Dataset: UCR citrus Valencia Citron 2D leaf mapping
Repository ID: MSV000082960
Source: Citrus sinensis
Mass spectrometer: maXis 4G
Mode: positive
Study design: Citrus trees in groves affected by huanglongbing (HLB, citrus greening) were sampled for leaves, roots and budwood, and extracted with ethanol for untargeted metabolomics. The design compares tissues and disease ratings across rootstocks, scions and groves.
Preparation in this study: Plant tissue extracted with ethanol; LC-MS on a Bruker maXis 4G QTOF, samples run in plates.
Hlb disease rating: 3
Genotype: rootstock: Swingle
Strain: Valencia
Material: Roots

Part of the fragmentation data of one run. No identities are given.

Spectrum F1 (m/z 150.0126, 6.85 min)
strong (>30%): 150.013
medium (5-30%): 84.960 122.001 123.082 128.004 134.991

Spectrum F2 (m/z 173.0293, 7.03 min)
strong (>30%): 150.014
medium (5-30%): 84.955 110.006 132.006 149.934 152.021 158.012 170.037 173.033
weak (<5%): 130.038

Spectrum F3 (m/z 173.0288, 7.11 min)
strong (>30%): 150.013
medium (5-30%): 131.009 131.999 140.945 149.936 154.962 166.971 168.023
weak (<5%): 89.904 151.876

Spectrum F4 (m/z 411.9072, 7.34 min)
strong (>30%): 388.890
medium (5-30%): 133.067 135.987 176.038 243.922 275.926 286.901 290.941 292.909 294.995 309.899 311.881 316.094 328.144 331.875 343.376 350.880 352.869 353.026 357.951 358.217 359.368 363.880 366.361 367.858 367.919 368.887 369.374 370.865 373.877 382.844 387.362 398.367 401.342 406.893 410.306

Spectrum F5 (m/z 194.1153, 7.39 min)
strong (>30%): 194.115
medium (5-30%): 113.938 161.025 161.957 170.955 171.007 179.048

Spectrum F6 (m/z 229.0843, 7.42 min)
strong (>30%): 229.083
medium (5-30%): 131.047 145.099 155.081 159.974 165.965 170.076 171.048 175.044 181.947 184.137 184.170 186.960 195.853 201.051 204.974 205.017 209.983 212.079 213.058
weak (<5%): 142.043 176.983 193.153

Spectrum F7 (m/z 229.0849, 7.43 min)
strong (>30%): 229.083
medium (5-30%): 83.082 129.074 131.001 143.081 145.955 146.960 147.040 155.014 159.044 171.083 175.090 181.947 186.919 186.950 192.084 192.950 193.194 202.062 209.973 213.069
weak (<5%): 165.019 165.061 212.915

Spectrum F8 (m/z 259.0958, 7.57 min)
strong (>30%): 252.951 259.093
medium (5-30%): 103.023 131.046 144.077 147.115 154.963 177.054 188.050 189.053 195.018 198.919 201.010 201.033 202.067 205.050 211.997 213.050 215.026 216.930 217.089 217.926 219.921 227.073 229.048 230.933 231.939 234.895 234.950 236.956 242.968 243.067 245.098 248.938 249.939 253.936

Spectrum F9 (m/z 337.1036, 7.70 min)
strong (>30%): 337.102
medium (5-30%): 185.058 232.934 233.760 257.865 294.915 295.898 296.010 297.901 297.933 309.900 311.907 314.926 317.032 318.918 326.915
weak (<5%): 221.959 233.283 233.808 234.106 296.282 314.187

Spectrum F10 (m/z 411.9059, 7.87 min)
strong (>30%): 291.861 370.890 388.897
medium (5-30%): 136.919 167.019 170.827 242.893 250.942 263.931 277.906 292.356 292.905 299.852 304.891 307.851 314.832 328.927 332.845 332.927 336.894 340.896 342.863 345.883 354.882 357.377 363.368 368.878 369.889 372.875 383.274 386.895 388.847 389.368 390.910 396.396 406.910

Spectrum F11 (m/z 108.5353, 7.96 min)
strong (>30%): 86.963 87.004 87.084 96.011 98.010

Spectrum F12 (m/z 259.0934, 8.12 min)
strong (>30%): 259.092
medium (5-30%): 103.070 128.063 147.050 156.089 157.067 163.104 174.083 188.078 205.052 212.907 214.048 216.110 218.055 229.036 234.950 236.952 236.981 240.143 240.997 243.059 244.071 252.908 252.953 253.947 254.952 255.952
weak (<5%): 226.939 231.972

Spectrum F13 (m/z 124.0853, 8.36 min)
strong (>30%): 84.958 124.087
medium (5-30%): 83.058 88.021 111.035 113.963 115.960

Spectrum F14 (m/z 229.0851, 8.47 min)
strong (>30%): 229.083
medium (5-30%): 112.974 145.061 158.068 173.098 176.037 182.957 197.059 200.948 201.943 204.963 205.974 209.929 213.054 214.945 215.062 223.149 226.980 227.068
weak (<5%): 131.046 184.053 185.056 211.068 212.917

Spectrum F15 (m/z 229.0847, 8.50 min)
strong (>30%): 229.083
medium (5-30%): 115.072 115.976 159.044 161.091 165.056 171.085 175.037 176.046 181.965 185.062 186.953 187.002 187.035 189.927 195.906 196.014 199.046 204.969 205.009 207.985 208.059 212.955 214.061 226.951 227.075
weak (<5%): 144.010 204.936

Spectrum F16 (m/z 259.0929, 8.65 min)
strong (>30%): 136.947 146.977 149.044 161.059 186.928 189.033 189.053 201.048 203.032 205.045 206.050 217.086 227.062 229.046 231.064 234.936 235.150 236.950 252.950 253.942 254.959
medium (5-30%): 144.979 171.083 193.025 202.997 216.932 217.048 230.932 231.097 244.081 248.935

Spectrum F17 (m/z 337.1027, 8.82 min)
strong (>30%): 337.102
medium (5-30%): 218.890 230.930 252.915 290.895 291.214 293.877 294.923 297.895 299.909 308.900 313.834

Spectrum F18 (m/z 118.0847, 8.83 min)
strong (>30%): 118.085
medium (5-30%): 78.984

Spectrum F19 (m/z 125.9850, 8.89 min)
strong (>30%): 84.959
medium (5-30%): 84.082 85.031 101.947 102.970 112.967 116.971 117.954 120.002 120.937 120.983 121.968 125.987
weak (<5%): 84.885

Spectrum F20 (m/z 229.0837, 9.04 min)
strong (>30%): 229.083
medium (5-30%): 84.958 118.956 120.150 120.972 122.880 129.028 156.986 159.045 159.970 163.008 172.057 173.930 175.037 181.951 184.961 191.942 199.026 205.933 211.075 213.051 214.062

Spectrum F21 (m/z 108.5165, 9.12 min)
strong (>30%): 98.512
medium (5-30%): 87.002 96.010 106.914

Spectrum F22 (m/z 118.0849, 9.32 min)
strong (>30%): 118.085
weak (<5%): 96.993

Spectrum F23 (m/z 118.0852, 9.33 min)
strong (>30%): 118.085
medium (5-30%): 106.020

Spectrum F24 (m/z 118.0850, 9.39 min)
strong (>30%): 118.084
medium (5-30%): 94.941 98.974
weak (<5%): 76.931

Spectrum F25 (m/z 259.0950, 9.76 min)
strong (>30%): 252.949 259.093
medium (5-30%): 175.988 193.907 198.918 201.007 216.928 217.049 227.080 230.927 232.922 234.934 235.939 236.022 254.954
weak (<5%): 219.947 229.048 243.016 244.074

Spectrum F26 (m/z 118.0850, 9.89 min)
strong (>30%): 118.085
medium (5-30%): 76.931 95.009

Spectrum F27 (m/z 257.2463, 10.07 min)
strong (>30%): 257.244
medium (5-30%): 95.086 103.066 156.988 169.910 176.004 177.165 199.916 205.047 205.181 210.915 214.112 214.898 216.994 229.050 233.961 234.933 243.070 245.029 251.907 251.942 252.920 252.948 253.905
weak (<5%): 109.100 152.134 173.028 193.967 206.052 215.073 216.923 217.044 219.200 236.888 254.942

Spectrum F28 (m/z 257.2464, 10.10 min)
strong (>30%): 83.048 95.083 103.075 115.963 117.996 124.081 131.103 174.914 185.052 187.169 197.907 210.913 217.051 219.193 221.153 221.959 228.888 229.049 229.996 230.932 238.936 243.060 244.070 248.940 251.913 252.948
medium (5-30%): 139.108 192.912 215.886 218.931 233.939 254.924

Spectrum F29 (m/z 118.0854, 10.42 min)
strong (>30%): 118.084
medium (5-30%): 94.945

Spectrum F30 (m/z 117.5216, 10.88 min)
strong (>30%): 76.930 94.938

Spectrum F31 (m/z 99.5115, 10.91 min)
strong (>30%): 88.022 97.009
medium (5-30%): 88.001 89.000

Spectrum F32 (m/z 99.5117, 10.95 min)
strong (>30%): 88.003 97.009
medium (5-30%): 74.937 78.994 89.000 97.032 98.006

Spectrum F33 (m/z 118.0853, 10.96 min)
strong (>30%): 118.084
medium (5-30%): 76.932 94.941

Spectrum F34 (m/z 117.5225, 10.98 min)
strong (>30%): 76.931 88.937 95.942 103.064 113.941

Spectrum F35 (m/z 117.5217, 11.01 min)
strong (>30%): 76.936 104.932

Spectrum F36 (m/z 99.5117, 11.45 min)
strong (>30%): 88.004 97.009
medium (5-30%): 94.943 97.028

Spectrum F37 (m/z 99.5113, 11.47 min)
strong (>30%): 97.008 98.009 99.513
medium (5-30%): 87.999

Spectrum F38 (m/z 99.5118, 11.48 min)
strong (>30%): 97.010
medium (5-30%): 78.999 88.001

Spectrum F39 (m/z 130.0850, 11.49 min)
strong (>30%): 100.016 106.017 108.024 109.024 111.018 118.968 120.005 120.023 130.082
medium (5-30%): 84.078 115.949 116.971 118.988 119.006 121.976

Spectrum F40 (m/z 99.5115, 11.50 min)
strong (>30%): 88.004 88.085 89.001 92.942 97.008
